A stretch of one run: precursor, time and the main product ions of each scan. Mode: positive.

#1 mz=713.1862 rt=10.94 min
LARGE (above 30% of base peak) at m/z 117.096 175.137 395.255 409.269 424.274 438.294 447.294 453.297 482.317 505.337 511.339 563.378 621.421 679.461.

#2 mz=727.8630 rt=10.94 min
LARGE (above 30% of base peak) at m/z 117.096 175.138 389.254 409.270 417.267 446.288 447.295 475.309 504.330 505.335 563.376 621.420 679.462 725.490.

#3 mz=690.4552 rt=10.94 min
LARGE (above 30% of base peak) at m/z 667.459 667.793 668.128 668.461.
MEDIUM (5-30%) at m/z 668.798 671.196 686.802 687.141 687.473 687.810 688.473.
SMALL (below 5%) at m/z 670.945 671.447 687.969.

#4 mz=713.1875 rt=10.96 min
LARGE (above 30% of base peak) at m/z 117.096 175.138 424.277 438.292 447.295 453.297 477.305 482.318 505.337 511.338 563.379 621.421 679.464 709.472.

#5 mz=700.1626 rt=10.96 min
LARGE (above 30% of base peak) at m/z 117.096 175.137 389.254 409.269 447.294 491.320 505.337 563.380 679.465 682.131 682.467 696.811 697.144 697.475.

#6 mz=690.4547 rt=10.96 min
LARGE (above 30% of base peak) at m/z 667.459 667.793 668.127 668.460 687.140 687.474.
MEDIUM (5-30%) at m/z 668.793 671.448 686.806 687.807 688.143.
SMALL (below 5%) at m/z 671.191 687.972 688.474.

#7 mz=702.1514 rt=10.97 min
LARGE (above 30% of base peak) at m/z 702.150.
MEDIUM (5-30%) at m/z 117.096 175.137 380.248 389.254 409.270 431.281 433.280 438.291 447.295 489.323 621.422 679.460 682.472.

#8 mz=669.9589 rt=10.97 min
LARGE (above 30% of base peak) at m/z 667.458 667.792 668.127.

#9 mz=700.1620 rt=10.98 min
LARGE (above 30% of base peak) at m/z 117.096 175.136 433.278 438.291 447.294 460.301 489.322 491.320 505.336 563.377 621.416 665.445 679.462 697.142.

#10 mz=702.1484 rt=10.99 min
LARGE (above 30% of base peak) at m/z 702.148.
MEDIUM (5-30%) at m/z 117.096 402.262 409.267 431.283 433.277 438.290 447.294 460.302 467.311 489.322 505.335 621.419 679.461.

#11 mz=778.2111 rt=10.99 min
LARGE (above 30% of base peak) at m/z 99.086 115.079 117.096 157.126 175.137 233.178 447.293 505.335 548.358 563.378 621.422 774.523 774.855 775.187.

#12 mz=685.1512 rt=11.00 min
LARGE (above 30% of base peak) at m/z 682.133 682.465 682.800.
MEDIUM (5-30%) at m/z 447.294 505.334 621.421 667.456 667.794 679.460 681.948 682.202 682.706 683.135 683.468.

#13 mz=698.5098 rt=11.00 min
LARGE (above 30% of base peak) at m/z 117.096 175.136 402.261 431.282 433.278 438.289 447.293 460.302 489.322 491.321 505.336 621.420 665.444 679.457.

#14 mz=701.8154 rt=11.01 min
LARGE (above 30% of base peak) at m/z 701.815.
MEDIUM (5-30%) at m/z 117.096 431.284 433.280 447.295 460.304 679.461.
SMALL (below 5%) at m/z 402.262 409.270 438.291 467.313 489.322 505.337 621.418.

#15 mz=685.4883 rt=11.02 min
LARGE (above 30% of base peak) at m/z 667.458 679.462 682.135 682.465 682.803.
MEDIUM (5-30%) at m/z 389.253 409.269 438.291 447.294 505.337 563.379 621.419 667.792 683.137.

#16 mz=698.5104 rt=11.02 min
LARGE (above 30% of base peak) at m/z 117.096 389.253 402.261 409.270 431.282 433.278 438.289 447.294 460.302 489.323 505.336 518.346 563.378 679.461.

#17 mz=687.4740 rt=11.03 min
LARGE (above 30% of base peak) at m/z 687.475.
MEDIUM (5-30%) at m/z 380.250 389.255 409.270 438.290 447.296 467.313 496.331 505.336 621.420 667.457 667.793 668.129 679.460.

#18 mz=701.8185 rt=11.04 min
LARGE (above 30% of base peak) at m/z 701.819.
MEDIUM (5-30%) at m/z 402.264 460.306.
SMALL (below 5%) at m/z 117.096 389.255 409.272 431.284 438.293 447.296 467.315 489.325 505.339 665.450 679.464.

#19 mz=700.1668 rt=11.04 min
LARGE (above 30% of base peak) at m/z 117.096 431.286 433.280 438.293 447.297 460.305 467.314 489.325 491.322 505.339 563.382 607.408 665.449 679.465.

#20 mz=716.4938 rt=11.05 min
LARGE (above 30% of base peak) at m/z 716.495.
SMALL (below 5%) at m/z 117.096 389.255 409.271 419.265 424.278 438.291 447.298 453.298 482.318 511.342 563.381 651.433 679.466.

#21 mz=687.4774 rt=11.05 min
LARGE (above 30% of base peak) at m/z 687.478.
MEDIUM (5-30%) at m/z 117.097 380.251 389.255 409.272 438.293 447.297 467.314 496.334 505.339 525.358 563.381 621.423 679.465.

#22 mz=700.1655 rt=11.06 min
LARGE (above 30% of base peak) at m/z 117.096 175.138 402.264 433.282 438.293 447.297 460.306 489.325 505.339 563.380 607.408 621.422 665.449 679.464.

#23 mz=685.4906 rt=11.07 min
LARGE (above 30% of base peak) at m/z 117.096 175.138 380.251 389.254 409.271 438.292 438.794 447.296 467.313 496.335 505.339 563.380 621.423 679.465.

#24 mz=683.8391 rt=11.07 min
LARGE (above 30% of base peak) at m/z 117.096 175.138 380.251 389.254 409.272 438.292 447.297 467.314 496.335 505.339 525.356 563.382 621.423 679.463.

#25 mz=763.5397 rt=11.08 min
LARGE (above 30% of base peak) at m/z 117.096 157.127 175.138 409.270 439.284 447.298 467.312 468.305 505.338 563.378 621.421 679.464 737.508 739.485.

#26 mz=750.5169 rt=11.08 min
LARGE (above 30% of base peak) at m/z 750.516.
MEDIUM (5-30%) at m/z 446.290 737.505.
SMALL (below 5%) at m/z 117.096 157.127 175.136 417.268 447.296 475.310 504.333 505.335 562.373 621.422 679.461.

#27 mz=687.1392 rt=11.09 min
LARGE (above 30% of base peak) at m/z 687.139.
MEDIUM (5-30%) at m/z 389.253 409.269 438.291 447.295 467.311 496.331 505.336 563.377 621.419 679.461.
SMALL (below 5%) at m/z 117.096 380.248 525.352.

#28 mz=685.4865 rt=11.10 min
LARGE (above 30% of base peak) at m/z 117.096 175.137 380.248 389.253 409.269 438.290 447.294 467.311 496.331 505.336 525.353 563.377 621.420 679.461.

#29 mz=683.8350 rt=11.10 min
LARGE (above 30% of base peak) at m/z 117.096 175.137 380.248 389.252 409.270 438.291 447.295 467.310 496.332 505.335 525.353 563.377 621.420 679.461.

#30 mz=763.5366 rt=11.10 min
LARGE (above 30% of base peak) at m/z 117.097 157.126 175.137 409.269 438.288 439.280 447.296 468.302 497.321 505.336 621.419 679.464 737.502 739.481.

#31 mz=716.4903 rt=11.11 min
LARGE (above 30% of base peak) at m/z 716.490.
MEDIUM (5-30%) at m/z 117.097 424.276 447.292.
SMALL (below 5%) at m/z 389.255 395.255 409.268 453.298 467.312 505.333 563.380 621.419 679.458 709.473.

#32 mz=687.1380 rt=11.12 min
LARGE (above 30% of base peak) at m/z 687.138.
MEDIUM (5-30%) at m/z 389.252 409.269 438.289 447.294 467.310 496.332 505.335 563.377 621.418 679.460.
SMALL (below 5%) at m/z 117.096 380.248 525.351.

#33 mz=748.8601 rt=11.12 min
LARGE (above 30% of base peak) at m/z 117.095 157.126 175.137 417.266 438.288 446.286 447.293 475.307 504.331 505.333 563.377 621.419 679.460 737.501.

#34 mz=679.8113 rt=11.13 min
LARGE (above 30% of base peak) at m/z 117.096 157.126 175.136 233.178 380.248 389.253 409.270 438.291 447.293 467.311 496.332 505.335 563.375 621.419.

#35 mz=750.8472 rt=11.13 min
LARGE (above 30% of base peak) at m/z 750.846.
MEDIUM (5-30%) at m/z 117.096 175.136 389.250 409.269 417.266 446.287 447.291 467.311 475.308 505.335 563.377 621.417 679.461.

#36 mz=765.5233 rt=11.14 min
LARGE (above 30% of base peak) at m/z 765.521.
MEDIUM (5-30%) at m/z 117.096 410.260 438.288 439.280 447.293 467.309 468.301 497.322 505.333 526.342 555.364 563.377 737.504.

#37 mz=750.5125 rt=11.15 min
LARGE (above 30% of base peak) at m/z 750.514.
SMALL (below 5%) at m/z 117.096 405.249 409.270 417.268 446.289 447.294 475.309 504.329 505.337 563.375 621.420 679.460 737.501.

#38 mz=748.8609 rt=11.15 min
LARGE (above 30% of base peak) at m/z 117.096 175.138 233.179 409.271 417.265 438.291 447.293 504.329 505.334 533.350 563.378 621.419 679.461 737.500.

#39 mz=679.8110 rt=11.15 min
LARGE (above 30% of base peak) at m/z 117.096 175.137 233.178 380.248 389.253 409.268 438.291 447.294 467.311 496.333 505.335 525.352 563.378 621.419.

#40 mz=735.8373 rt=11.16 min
LARGE (above 30% of base peak) at m/z 735.837.
MEDIUM (5-30%) at m/z 117.095 424.274 482.315 511.335 687.140.
SMALL (below 5%) at m/z 395.254 409.270 447.295 453.295 467.310 505.337 686.804 687.474.

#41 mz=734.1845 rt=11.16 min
LARGE (above 30% of base peak) at m/z 117.096 175.137 389.251 438.290 447.295 453.295 477.304 482.317 505.336 679.464 686.806 687.141 687.472 709.467.

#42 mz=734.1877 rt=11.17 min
LARGE (above 30% of base peak) at m/z 117.096 175.137 389.254 424.277 447.296 467.312 482.316 505.338 563.379 621.419 679.463 686.803 687.142 709.475.

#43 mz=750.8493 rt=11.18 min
LARGE (above 30% of base peak) at m/z 750.850.
MEDIUM (5-30%) at m/z 409.271 438.293 446.289 447.294 475.309 504.331 505.337 563.376 679.464 737.505.
SMALL (below 5%) at m/z 117.096 388.246 621.420.

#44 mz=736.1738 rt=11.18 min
LARGE (above 30% of base peak) at m/z 736.173.
MEDIUM (5-30%) at m/z 117.096 395.254 409.270 424.276 438.290 447.297 453.296 467.313 482.317 505.336 511.340 687.139 709.474.

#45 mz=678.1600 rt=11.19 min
LARGE (above 30% of base peak) at m/z 117.096 175.137 380.248 389.253 409.271 438.290 447.296 467.313 496.334 505.335 563.378 674.704 674.953 675.203.

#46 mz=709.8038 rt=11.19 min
LARGE (above 30% of base peak) at m/z 686.806 687.141 687.475.
MEDIUM (5-30%) at m/z 687.808 688.142 706.155 706.488 706.822 707.476 707.723 707.972.

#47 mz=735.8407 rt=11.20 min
LARGE (above 30% of base peak) at m/z 735.840.
MEDIUM (5-30%) at m/z 117.096.
SMALL (below 5%) at m/z 395.257 419.267 424.277 438.290 447.294 453.297 467.314 482.318 511.338 540.361 679.464 687.142.

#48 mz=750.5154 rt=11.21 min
LARGE (above 30% of base peak) at m/z 750.516.
MEDIUM (5-30%) at m/z 446.289 475.310.
SMALL (below 5%) at m/z 117.096 175.138 388.249 417.268 438.292 447.296 504.332 505.339 563.380 679.466 737.508.

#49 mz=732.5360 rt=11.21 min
LARGE (above 30% of base peak) at m/z 117.096 175.137 409.270 419.265 424.277 438.293 447.294 453.297 467.313 482.317 505.338 511.337 563.379 679.464.

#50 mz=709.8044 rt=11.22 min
LARGE (above 30% of base peak) at m/z 686.808 687.142 687.476 687.811 706.489.
MEDIUM (5-30%) at m/z 688.146 706.151 706.823 707.155 707.483 707.724 707.971.

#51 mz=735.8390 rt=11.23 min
LARGE (above 30% of base peak) at m/z 735.840.
MEDIUM (5-30%) at m/z 482.317.
SMALL (below 5%) at m/z 117.096 409.270 424.275 438.291 447.295 453.296 467.314 496.334 505.336 511.339 621.422 679.464.

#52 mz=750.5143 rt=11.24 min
LARGE (above 30% of base peak) at m/z 750.515.
SMALL (below 5%) at m/z 117.096 388.247 389.254 438.291 446.288 447.295 467.314 475.309 504.330 505.337 533.351 621.422 737.505.

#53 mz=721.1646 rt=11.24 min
LARGE (above 30% of base peak) at m/z 721.164.
MEDIUM (5-30%) at m/z 117.095 431.284 438.291 460.303 467.311 489.323.
SMALL (below 5%) at m/z 175.138 409.271 433.281 447.296 496.333 665.447 679.465.

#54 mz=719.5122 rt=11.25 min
LARGE (above 30% of base peak) at m/z 117.096 175.137 389.254 409.270 431.284 433.281 447.296 460.305 467.312 489.325 505.338 518.348 621.421 679.464.

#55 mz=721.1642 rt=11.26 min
LARGE (above 30% of base peak) at m/z 721.164.
MEDIUM (5-30%) at m/z 117.096 431.283 447.295 460.305 489.325.
SMALL (below 5%) at m/z 389.252 402.262 409.270 433.280 438.292 467.312 518.346 679.464.

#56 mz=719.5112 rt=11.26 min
LARGE (above 30% of base peak) at m/z 117.096 175.137 389.255 402.261 409.269 433.278 438.290 447.297 460.304 467.312 489.328 505.337 665.446 679.464.

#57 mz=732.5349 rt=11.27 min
LARGE (above 30% of base peak) at m/z 117.096 175.137 395.254 409.271 424.277 438.292 447.294 453.297 477.303 482.318 511.339 621.418 679.464 709.474.

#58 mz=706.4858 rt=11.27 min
LARGE (above 30% of base peak) at m/z 706.488.
MEDIUM (5-30%) at m/z 389.253 409.271 438.291 447.295 467.313 496.333 505.336 621.421 679.462 686.806 687.141 687.476 687.809.

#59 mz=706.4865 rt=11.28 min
LARGE (above 30% of base peak) at m/z 706.488.
MEDIUM (5-30%) at m/z 117.096 389.254 409.271 438.291 447.294 467.312 496.332 505.337 621.420 679.462 686.806 687.140 687.476.

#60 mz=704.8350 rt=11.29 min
LARGE (above 30% of base peak) at m/z 409.269 447.295 467.312 496.331 505.338 563.378 621.420 679.460 686.808 687.142 701.482 701.816 702.151 702.486.

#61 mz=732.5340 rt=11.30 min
LARGE (above 30% of base peak) at m/z 117.095 395.255 409.271 419.262 424.275 447.296 453.296 482.319 511.339 679.461 706.150 706.488 706.821 709.474.

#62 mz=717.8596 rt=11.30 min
LARGE (above 30% of base peak) at m/z 117.096 402.263 409.272 431.283 433.279 438.291 447.296 460.304 467.312 489.326 496.334 505.335 518.345 679.461.

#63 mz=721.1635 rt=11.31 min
LARGE (above 30% of base peak) at m/z 721.163.
SMALL (below 5%) at m/z 117.096 389.254 402.263 409.270 431.284 433.280 438.291 447.294 460.303 467.312 489.323 505.337 679.462.

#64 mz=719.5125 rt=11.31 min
LARGE (above 30% of base peak) at m/z 117.096 175.137 409.269 431.282 433.281 447.295 460.304 489.325 491.321 496.333 505.337 563.380 621.420 679.464.

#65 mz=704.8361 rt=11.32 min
LARGE (above 30% of base peak) at m/z 117.096 380.250 389.254 409.270 438.292 447.296 467.312 496.335 505.336 525.353 563.380 621.420 679.462 701.814.

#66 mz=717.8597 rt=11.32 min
LARGE (above 30% of base peak) at m/z 117.096 402.263 409.268 431.284 433.279 438.292 447.295 460.305 467.312 489.323 505.336 518.347 563.378 679.461.

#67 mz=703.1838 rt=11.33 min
LARGE (above 30% of base peak) at m/z 117.096 175.136 380.249 389.254 409.270 438.291 447.296 467.313 496.333 505.337 525.354 563.379 621.421 679.463.

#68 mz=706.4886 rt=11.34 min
LARGE (above 30% of base peak) at m/z 706.489.
MEDIUM (5-30%) at m/z 380.249 389.255 409.270 438.291 447.296 467.312 496.334 505.337 525.354 563.381 621.421 679.463.
SMALL (below 5%) at m/z 438.793.

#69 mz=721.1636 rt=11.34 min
LARGE (above 30% of base peak) at m/z 721.164.
MEDIUM (5-30%) at m/z 431.283.
SMALL (below 5%) at m/z 117.096 389.254 409.270 433.279 438.292 447.296 460.303 467.311 489.324 518.346 665.446 679.464.

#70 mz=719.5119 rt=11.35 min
LARGE (above 30% of base peak) at m/z 117.096 175.137 389.255 402.263 431.283 447.296 460.304 467.312 489.325 505.337 563.379 621.420 665.447 679.463.

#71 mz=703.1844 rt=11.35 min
LARGE (above 30% of base peak) at m/z 117.096 175.137 380.250 389.254 409.271 438.292 447.296 467.312 496.334 505.337 525.355 563.379 621.421 679.462.

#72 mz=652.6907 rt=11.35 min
LARGE (above 30% of base peak) at m/z 652.688.
SMALL (below 5%) at m/z 87.051 133.089 380.252 395.253 402.263 409.270 431.279 446.288 453.295 461.300 475.310 512.329 577.383.

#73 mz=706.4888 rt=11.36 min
LARGE (above 30% of base peak) at m/z 706.489.
MEDIUM (5-30%) at m/z 380.250 389.254 409.271 438.291 447.296 467.312 496.333 505.337 525.354 563.380 621.421 679.463.
SMALL (below 5%) at m/z 117.096.

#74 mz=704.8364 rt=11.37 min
LARGE (above 30% of base peak) at m/z 117.096 175.138 380.249 389.254 409.271 438.292 447.296 467.313 496.333 505.337 525.354 563.379 621.422 679.463.

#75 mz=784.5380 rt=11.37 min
LARGE (above 30% of base peak) at m/z 784.539.
MEDIUM (5-30%) at m/z 117.095 468.304.
SMALL (below 5%) at m/z 99.085 157.128 409.270 410.261 439.281 467.309 497.325 505.339 555.367 621.423 737.505.

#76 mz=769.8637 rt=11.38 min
LARGE (above 30% of base peak) at m/z 769.863.
MEDIUM (5-30%) at m/z 721.161.
SMALL (below 5%) at m/z 117.096 417.270 446.291 447.293 467.313 475.310 496.333 504.330 533.351 679.463 720.832 737.505.

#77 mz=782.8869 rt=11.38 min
LARGE (above 30% of base peak) at m/z 117.096 157.127 175.136 409.271 439.282 447.294 467.312 468.301 496.335 497.322 505.336 526.343 679.463 737.508.

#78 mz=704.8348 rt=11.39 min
LARGE (above 30% of base peak) at m/z 117.096 175.137 380.248 389.253 409.269 438.291 447.294 467.310 496.332 505.337 525.353 563.377 621.420 679.460.

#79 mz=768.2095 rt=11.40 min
LARGE (above 30% of base peak) at m/z 99.085 117.095 157.127 175.137 233.178 438.289 446.289 447.297 475.309 504.328 505.334 679.463 721.164 721.495.

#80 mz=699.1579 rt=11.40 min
LARGE (above 30% of base peak) at m/z 117.096 175.137 380.248 389.252 409.268 438.290 447.294 467.311 496.332 505.336 525.355 563.379 621.420 679.462.

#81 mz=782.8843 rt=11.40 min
LARGE (above 30% of base peak) at m/z 99.085 117.095 157.127 175.138 439.283 468.302 497.323 505.336 526.343 555.362 706.153 706.484 737.503 739.482.

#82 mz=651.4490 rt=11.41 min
LARGE (above 30% of base peak) at m/z 117.095 157.127 175.135 409.273 447.290 460.300 489.329 496.338 505.336 525.357 525.853 584.387 648.435 649.415.

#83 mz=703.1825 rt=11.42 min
LARGE (above 30% of base peak) at m/z 117.096 380.248 389.253 409.268 438.290 447.294 467.310 496.331 505.335 525.352 554.374 563.377 621.419 679.461.

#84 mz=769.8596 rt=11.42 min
LARGE (above 30% of base peak) at m/z 769.859.
SMALL (below 5%) at m/z 117.095 388.246 409.269 438.289 446.286 447.293 467.310 475.306 504.328 505.332 533.348 679.457 737.504.

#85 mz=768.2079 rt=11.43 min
LARGE (above 30% of base peak) at m/z 99.085 117.096 157.127 175.137 417.266 446.288 447.291 505.333 533.349 563.378 621.414 679.461 721.497 737.504.

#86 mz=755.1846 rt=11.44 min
LARGE (above 30% of base peak) at m/z 755.186.
MEDIUM (5-30%) at m/z 438.290 453.295 467.312 482.315 511.336 706.150 706.487 706.819.
SMALL (below 5%) at m/z 117.095 395.252 409.269 447.295 540.358.

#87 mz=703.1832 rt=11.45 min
LARGE (above 30% of base peak) at m/z 117.096 380.249 389.253 409.270 438.290 447.295 467.311 467.812 496.332 505.335 525.354 563.377 621.420 679.461.

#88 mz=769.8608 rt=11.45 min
LARGE (above 30% of base peak) at m/z 769.862.
SMALL (below 5%) at m/z 117.096 389.253 438.290 446.287 447.294 467.311 475.308 504.329 525.354 533.351 563.376 679.460 737.501.

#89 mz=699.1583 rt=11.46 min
LARGE (above 30% of base peak) at m/z 117.096 175.137 380.250 389.253 409.270 438.291 447.294 467.312 496.332 505.335 525.352 563.377 621.421 679.463.

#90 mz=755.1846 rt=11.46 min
LARGE (above 30% of base peak) at m/z 755.186.
MEDIUM (5-30%) at m/z 706.152 706.488 706.820.
SMALL (below 5%) at m/z 117.096 175.138 419.263 424.275 438.289 453.294 467.311 511.337 709.475 737.502.

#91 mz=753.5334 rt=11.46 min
LARGE (above 30% of base peak) at m/z 117.095 175.138 424.275 438.291 453.297 482.316 511.338 563.379 679.461 706.156 706.487 706.822 709.471 737.505.

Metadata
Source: Mus musculus
Acquired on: impact
Preparation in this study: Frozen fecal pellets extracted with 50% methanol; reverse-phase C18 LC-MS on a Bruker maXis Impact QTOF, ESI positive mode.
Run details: latitude and longitude as deposited: 32.84 N, 117.26 W; health: Chagas disease (infected); time: day 90 post-infection; infection phase: post; treatment: Trypanosoma cruzi infection (CL+Luc); material: feces; extract: 50% methanol; method: LC-MS C18 positive ESI, maXis Impact
Repository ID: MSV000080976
